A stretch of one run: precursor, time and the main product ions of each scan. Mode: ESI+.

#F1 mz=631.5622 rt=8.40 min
strong (>30%): 631.564
medium (5-30%): 264.267 265.269 315.267 389.300 391.314 558.528 613.560 613.613
weak (<5%): 252.262 262.259 389.314 429.360 429.376

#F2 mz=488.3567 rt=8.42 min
strong (>30%): 471.324 488.354
medium (5-30%): 89.060 359.208 427.835 430.379 443.252 471.342

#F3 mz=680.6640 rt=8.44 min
strong (>30%): 381.300 383.316 407.316 409.331 491.408 575.502
medium (5-30%): 263.237 435.347 463.377 465.392 493.423 519.441 547.470 663.454

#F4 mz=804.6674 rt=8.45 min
strong (>30%): 413.264 414.274 505.386 787.636 804.676
medium (5-30%): 184.070 503.370 504.399 507.402 531.400 575.505 663.607 744.509 769.641

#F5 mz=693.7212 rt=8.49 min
strong (>30%): 88.113 693.721
medium (5-30%): 606.621
weak (<5%): 184.086 262.253 395.353 578.533 588.596 588.625 620.536 648.633 658.571 658.593 676.599

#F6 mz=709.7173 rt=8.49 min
strong (>30%): 709.713
medium (5-30%): 88.114 409.325 410.338 411.340 412.341 490.390 492.413 519.418 522.446 604.529 604.600 627.525 627.546

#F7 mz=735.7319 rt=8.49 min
strong (>30%): 735.733
medium (5-30%): 88.114 184.075 630.617 648.626
weak (<5%): 185.079 262.251 431.315 479.310 612.621 625.504 636.630 647.512 733.212

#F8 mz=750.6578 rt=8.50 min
strong (>30%): 88.114 750.657
weak (<5%): 102.127 519.438 521.464 547.469

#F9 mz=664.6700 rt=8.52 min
strong (>30%): 664.668
medium (5-30%): 59.064
weak (<5%): 88.113 102.127 496.274 552.331 606.604 606.626 608.405 629.537 646.629 647.453 647.545 647.604

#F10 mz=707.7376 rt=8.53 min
strong (>30%): 102.128 407.313 408.317 409.330 410.331 490.394 602.520 707.734
medium (5-30%): 489.392 518.428 520.442 574.490 601.518 690.575

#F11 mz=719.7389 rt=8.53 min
strong (>30%): 88.114 719.735
medium (5-30%): 632.636
weak (<5%): 114.069 184.072 266.282 614.622 659.527

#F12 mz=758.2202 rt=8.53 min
strong (>30%): 758.220
medium (5-30%): 281.051 341.017 355.068 415.038 429.088 503.106
weak (<5%): 147.066 207.032 221.085 267.004 295.104 326.966 741.184

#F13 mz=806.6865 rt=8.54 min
strong (>30%): 746.587 806.679
medium (5-30%): 493.420 507.407 509.419 519.435 521.453 533.421 549.491 561.458 589.483 603.528 617.516 789.651

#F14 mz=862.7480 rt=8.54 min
strong (>30%): 827.706 862.735
medium (5-30%): 88.112 573.479 802.487 845.719
weak (<5%): 563.422 579.514 589.445 761.570 777.624 802.564 802.587 859.897

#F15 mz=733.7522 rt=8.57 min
strong (>30%): 102.129 733.754
medium (5-30%): 184.073 435.346 436.356 490.385 518.426 600.506 632.631 634.648 716.590
weak (<5%): 434.339 490.407 630.614

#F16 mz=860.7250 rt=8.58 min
strong (>30%): 825.691 860.717
medium (5-30%): 545.448 547.470 571.470 573.477 597.490 599.496
weak (<5%): 550.491 561.423 563.456 800.432 843.689 843.719

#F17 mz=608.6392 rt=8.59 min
strong (>30%): 266.284 267.287 590.612
medium (5-30%): 268.287 285.302 337.273 338.275 340.356 342.372 548.535 590.556
weak (<5%): 284.297 341.353 588.610

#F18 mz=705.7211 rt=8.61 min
strong (>30%): 606.613 705.716
medium (5-30%): 88.113 184.073 266.277 588.610 588.631 606.640 632.557 632.633 645.545 645.567 645.586 688.598

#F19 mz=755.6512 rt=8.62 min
strong (>30%): 737.637 755.658
medium (5-30%): 453.355 482.383 687.597 709.651
weak (<5%): 365.136 427.308 454.363 459.341 481.382 580.536 663.552 673.542

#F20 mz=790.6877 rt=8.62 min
strong (>30%): 605.549
medium (5-30%): 184.074 730.401
weak (<5%): 102.128 496.429 562.455 773.645

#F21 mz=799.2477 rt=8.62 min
strong (>30%): 391.287 524.391 526.408 579.549 799.249
medium (5-30%): 59.066 184.074 339.290 392.291 498.371

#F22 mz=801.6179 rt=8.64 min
strong (>30%): 801.625
medium (5-30%): 184.073 519.400
weak (<5%): 393.274 393.299 545.398 545.423 545.451 577.517 577.540 601.531 658.610 741.492 783.666

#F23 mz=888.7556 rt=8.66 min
strong (>30%): 853.718 871.727
medium (5-30%): 88.114 573.485 575.494 577.509 591.488 598.475 599.495 600.510 615.471 632.490 835.701 871.669

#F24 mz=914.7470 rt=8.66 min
strong (>30%): 88.114 597.490 601.506 617.484 861.698 879.715 879.755 897.746
medium (5-30%): 468.340 598.469 599.505 867.705 879.673 897.697

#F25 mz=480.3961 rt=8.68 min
strong (>30%): 88.114 480.393
medium (5-30%): 89.118
weak (<5%): 90.121 372.971

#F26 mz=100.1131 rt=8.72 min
strong (>30%): 55.058 83.087 100.114
medium (5-30%): 58.068
weak (<5%): 53.043

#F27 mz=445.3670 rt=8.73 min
strong (>30%): 445.362
medium (5-30%): 139.077 165.090 166.094 235.136 315.189 316.182 399.351 417.366 427.360 428.314
weak (<5%): 210.119 417.378 428.360

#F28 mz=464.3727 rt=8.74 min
strong (>30%): 464.374
medium (5-30%): 74.098 88.116 447.133
weak (<5%): 447.118

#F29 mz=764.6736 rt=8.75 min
strong (>30%): 579.531 764.673
medium (5-30%): 100.113 102.129 184.074
weak (<5%): 83.088 88.115 186.077 407.262 411.299 494.427 549.477 705.490 762.188

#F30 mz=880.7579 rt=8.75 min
strong (>30%): 880.751
medium (5-30%): 467.370 551.500 589.481 721.592 845.732
weak (<5%): 88.114 277.220 313.268 507.399 549.480 550.480 607.498 845.691

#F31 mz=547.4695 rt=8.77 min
strong (>30%): 547.468
weak (<5%): 67.059 85.103 157.132

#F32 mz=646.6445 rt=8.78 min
strong (>30%): 646.646
medium (5-30%): 266.282 280.299 628.635
weak (<5%): 282.315 284.305 298.318 300.321 345.349 366.372 380.385 507.493 573.530 611.603

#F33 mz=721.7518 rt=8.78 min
strong (>30%): 102.129 721.752
medium (5-30%): 421.329 422.334 423.345 424.349 580.531 602.519 620.630 622.638
weak (<5%): 88.113 521.515 606.552 704.577

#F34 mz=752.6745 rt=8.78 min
strong (>30%): 88.114 752.672
medium (5-30%): 521.453 549.484
weak (<5%): 88.081 361.282 392.293 467.418 479.353 493.427 507.285 611.527 717.574 735.621

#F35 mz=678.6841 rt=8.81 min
strong (>30%): 580.544 661.592 678.688
medium (5-30%): 59.062 390.312 393.329 618.183 643.583 643.612
weak (<5%): 88.109 133.103 389.311 392.327 661.413

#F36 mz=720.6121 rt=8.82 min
strong (>30%): 579.536 720.611
medium (5-30%): 313.145 421.334 423.343 435.340 503.402 519.433 521.462 547.476 601.519 605.551 621.634 703.601

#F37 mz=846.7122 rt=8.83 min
strong (>30%): 846.716
medium (5-30%): 547.441 549.463 573.450 573.478 575.488 577.510 661.610 759.565 828.730 829.693
weak (<5%): 533.452 605.545 811.674

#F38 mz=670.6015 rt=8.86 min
strong (>30%): 453.391 670.597
medium (5-30%): 369.338 370.338 371.345 397.328 411.345 425.362 439.381 467.402 481.420 509.463 537.475 635.584

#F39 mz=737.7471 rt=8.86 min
strong (>30%): 737.744
medium (5-30%): 88.113 632.626 650.647
weak (<5%): 264.273 471.349 493.416 519.428 520.432 522.447 576.503 579.534 614.632 702.572

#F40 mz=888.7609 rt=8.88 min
strong (>30%): 573.486 599.501 853.723 888.758
medium (5-30%): 571.471 575.498 871.732
weak (<5%): 589.479 591.490 597.486 601.516 632.492 835.710

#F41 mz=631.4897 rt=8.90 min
strong (>30%): 631.492
medium (5-30%): 293.212
weak (<5%): 81.076 88.118 95.086 293.229 557.514 613.618

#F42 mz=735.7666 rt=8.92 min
strong (>30%): 436.351 437.362 438.367 490.397 517.424 518.428 520.444 548.476 602.521 718.603
medium (5-30%): 435.347 464.381 519.441 546.459

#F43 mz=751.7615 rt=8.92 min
strong (>30%): 88.113 523.470 524.481
medium (5-30%): 59.065 89.117 102.130 477.353 506.404 520.456 523.502 534.417 650.642 716.607 716.629

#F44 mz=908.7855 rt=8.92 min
strong (>30%): 577.519 578.522 579.525 591.498 617.508 635.515 873.746 891.731
medium (5-30%): 493.391 608.492 609.494 616.503 634.502 855.728

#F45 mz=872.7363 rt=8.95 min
strong (>30%): 872.725
medium (5-30%): 561.489 573.448 575.471 575.510 599.501 601.513 613.475 854.736 855.713
weak (<5%): 576.503 577.507 600.521 627.470

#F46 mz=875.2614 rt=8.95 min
strong (>30%): 875.264
medium (5-30%): 59.062 575.453 575.484 577.485 577.512 601.517 839.717 858.689
weak (<5%): 263.166 575.514 602.515 603.534 857.727

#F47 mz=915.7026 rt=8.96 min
strong (>30%): 880.744
medium (5-30%): 598.490 599.502 600.506 602.518 898.766
weak (<5%): 597.483 601.510 862.737 879.748

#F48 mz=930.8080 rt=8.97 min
strong (>30%): 603.533 631.491
medium (5-30%): 293.211 601.516 613.478 879.742 895.734 913.747
weak (<5%): 88.113 615.498 629.478 633.505 877.729

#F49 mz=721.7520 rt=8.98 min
strong (>30%): 88.114 721.753
medium (5-30%): 634.649
weak (<5%): 266.283 580.544 616.639 686.612

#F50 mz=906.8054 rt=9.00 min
strong (>30%): 577.519 578.522 579.525 606.477 607.481 615.494 632.494 633.500 871.732
medium (5-30%): 293.209 589.489 605.474 631.487 889.737

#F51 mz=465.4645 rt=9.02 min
strong (>30%): 465.463
medium (5-30%): 74.101
weak (<5%): 57.072 75.100 88.112 88.120 378.222

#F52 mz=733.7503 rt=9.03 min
strong (>30%): 184.074 634.642 673.597
medium (5-30%): 88.113 185.075 266.283 429.368 616.623 715.687 716.581
weak (<5%): 88.117 417.357 548.334

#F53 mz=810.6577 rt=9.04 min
strong (>30%): 523.468 537.448 565.478
medium (5-30%): 184.073 489.391 491.407 495.437 551.498 593.507 793.640 793.686
weak (<5%): 597.484 623.505 808.150

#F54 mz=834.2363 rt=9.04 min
strong (>30%): 817.692 834.236
medium (5-30%): 281.044 282.043 355.068 357.069 521.458 523.470 535.439 561.442 561.460 589.485 617.519
weak (<5%): 356.073

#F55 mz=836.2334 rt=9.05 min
strong (>30%): 521.459 522.449 523.464 537.446 549.483 562.457 563.463 575.505 590.492 591.494 619.528 818.688 819.706
medium (5-30%): 565.488

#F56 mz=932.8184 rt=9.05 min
strong (>30%): 603.533 605.537 615.497 631.486 632.495 633.498 897.748
medium (5-30%): 88.113 293.209 604.533 635.513 879.734 881.746 915.746

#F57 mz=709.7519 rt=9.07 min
strong (>30%): 709.748
medium (5-30%): 88.113 409.341 410.320 410.363 412.350 436.344 492.414 495.438 553.506 604.568 604.618 692.568 692.622

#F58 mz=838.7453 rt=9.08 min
strong (>30%): 523.471 547.471 549.486 838.740
medium (5-30%): 521.457 539.458 551.500 564.471 565.474 575.499 577.515 593.503 803.709 821.716

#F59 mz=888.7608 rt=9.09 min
strong (>30%): 853.724 888.757
medium (5-30%): 571.471 573.482 575.500 577.517 589.478 591.493 597.488 601.515 603.528 615.497 617.507 871.725

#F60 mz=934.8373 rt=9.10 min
strong (>30%): 88.113 605.546 615.493 617.510 899.763
medium (5-30%): 277.217 491.372 601.507 603.528 635.511 775.640 881.758 916.706 917.720

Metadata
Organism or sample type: Homo sapiens
This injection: method: QTOF positive mode; treatment: before acute exercise; material: subcutaneous adipose tissue
Study: Metabolomics Workbench ST000777 - GNPS - Metabolic Adaptations to Chronic and Acute Exercise in Overweight Adults (ATX-Study) preliminary data
Accession: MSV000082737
